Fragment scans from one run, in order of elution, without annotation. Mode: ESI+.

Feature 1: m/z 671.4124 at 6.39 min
81.0698 <76>
83.0855 <41>
93.0698 <58>
95.0855 <87>
97.1011 <56>
107.0855 <100>
109.1011 <72>
119.0854 <62>
121.1012 <60>
123.0803 <42>
125.0960 <89>
133.1012 <48>
149.0961 <52>
151.1117 <50>
163.1113 <47>
189.1118 <61>
227.1258 <57>
447.2888 <42>
465.2995 <77>
483.3110 <72>
509.3273 <44>
653.4094 <45>

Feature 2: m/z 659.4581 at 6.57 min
81.0698 <62>
83.0854 <44>
93.0699 <54>
95.0854 <100>
107.0855 <86>
109.0649 <41>
109.1012 <84>
119.0854 <44>
121.1011 <62>
125.0960 <73>
133.1010 <55>
135.0803 <43>
135.1167 <43>
137.1324 <66>
145.1010 <38>
149.0959 <41>
155.1425 <37>
175.1111 <37>
255.1744 <50>
485.2829 <50>
605.4218 <47>
623.4313 <93>

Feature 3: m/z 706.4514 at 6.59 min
67.0543 <39>
81.0699 <53>
83.0855 <54>
93.0699 <46>
95.0854 <75>
97.1011 <61>
105.0698 <37>
107.0854 <100>
109.1011 <77>
121.1011 <54>
125.0960 <97>
135.0805 <39>
139.0752 <43>
147.1167 <41>
149.0961 <47>
155.1430 <41>
187.1117 <40>
189.1118 <59>
227.1265 <79>
257.1534 <50>
465.2996 <68>
483.3094 <59>

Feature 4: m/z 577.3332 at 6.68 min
57.0701 <7>
67.0543 <7>
81.0699 <10>
89.0596 <6>
93.0700 <11>
95.0854 <12>
97.1011 <8>
107.0854 <10>
109.1010 <10>
111.0804 <7>
121.1011 <9>
123.0416 <6>
123.0805 <7>
125.0961 <15>
133.1011 <8>
189.1107 <8>
193.1206 <7>
223.0756 <7>
227.1266 <9>
279.1368 <10>
295.1313 <9>
577.3301 <100>

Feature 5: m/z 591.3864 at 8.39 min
57.0702 <4>
67.0542 <3>
71.0855 <4>
81.0696 <4>
89.0598 <4>
93.0698 <3>
95.0853 <3>
97.1010 <3>
107.0856 <4>
109.1011 <5>
121.0647 <3>
125.0959 <3>
133.0858 <3>
133.1014 <3>
135.1173 <3>
144.0722 <2>
149.0960 <4>
151.1125 <3>
320.1847 <3>
417.4123 <3>
441.4373 <3>
591.3846 <100>

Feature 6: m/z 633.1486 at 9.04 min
71.0856 <1>
83.0850 <2>
91.0573 <2>
95.0852 <2>
114.0735 <2>
138.0747 <1>
349.1629 <1>
357.0690 <2>
358.0677 <2>
633.1497 <100>

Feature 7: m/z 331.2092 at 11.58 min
58.0656 <1>
69.9748 <2>
69.9787 <2>
91.0540 <1>
110.0718 <1>
111.0920 <1>
113.0595 <1>
149.0596 <2>
150.1023 <1>
189.1125 <1>
240.2678 <1>
253.0844 <1>
291.2040 <1>
314.1679 <1>
331.2086 <100>

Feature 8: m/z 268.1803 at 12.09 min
69.0700 <1>
83.0855 <1>
90.9766 <44>
94.0650 <1>
97.1012 <1>
119.0604 <1>
122.0964 <2>
132.9868 <1>
147.0915 <3>
150.1278 <1>
158.9639 <12>
172.9774 <2>
195.9934 <1>
200.8627 <3>
226.1072 <1>
226.2533 <1>
226.9508 <1>
227.0345 <1>
228.0190 <1>
244.9628 <1>
268.1806 <100>

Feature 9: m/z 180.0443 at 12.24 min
56.9425 <4>
56.9650 <97>
70.9418 <6>
72.9371 <12>
90.9477 <3>
97.9913 <54>
98.9611 <7>
111.9683 <32>
113.9636 <56>
116.0018 <27>
116.9718 <100>
129.9788 <16>
131.9742 <28>
134.0126 <4>
139.0178 <11>
139.9637 <10>
139.9878 <75>
147.0438 <5>
148.9615 <5>
152.9946 <7>
154.9900 <16>
157.9737 <14>

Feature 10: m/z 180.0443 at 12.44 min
54.9471 <3>
56.9425 <3>
56.9650 <34>
70.9417 <17>
72.9370 <10>
88.9522 <8>
90.9476 <4>
97.9912 <15>
111.9682 <100>
113.9636 <46>
116.0018 <11>
116.9718 <43>
129.9788 <50>
131.9741 <26>
139.9632 <27>
139.9879 <25>
146.9818 <3>
147.0438 <5>
152.9947 <13>
154.9899 <8>
157.9736 <41>
161.0596 <3>

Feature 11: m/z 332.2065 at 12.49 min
105.0335 <8>
113.0595 <3>
149.0596 <100>
150.0629 <7>
219.8756 <4>
228.8737 <7>
246.8836 <13>
253.8803 <21>
254.8880 <4>
264.8723 <14>
266.8735 <5>
267.8727 <9>
268.8687 <19>
276.8977 <3>
281.8759 <7>
282.8824 <11>
285.8834 <6>
286.8802 <18>
291.8857 <4>
308.8993 <10>
309.8682 <10>
309.8983 <4>

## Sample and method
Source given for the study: built environment
Instrument: Q Exactive
Extract: 50% ethanol
Method: C18 positive ESI Q Exactive Plus
Data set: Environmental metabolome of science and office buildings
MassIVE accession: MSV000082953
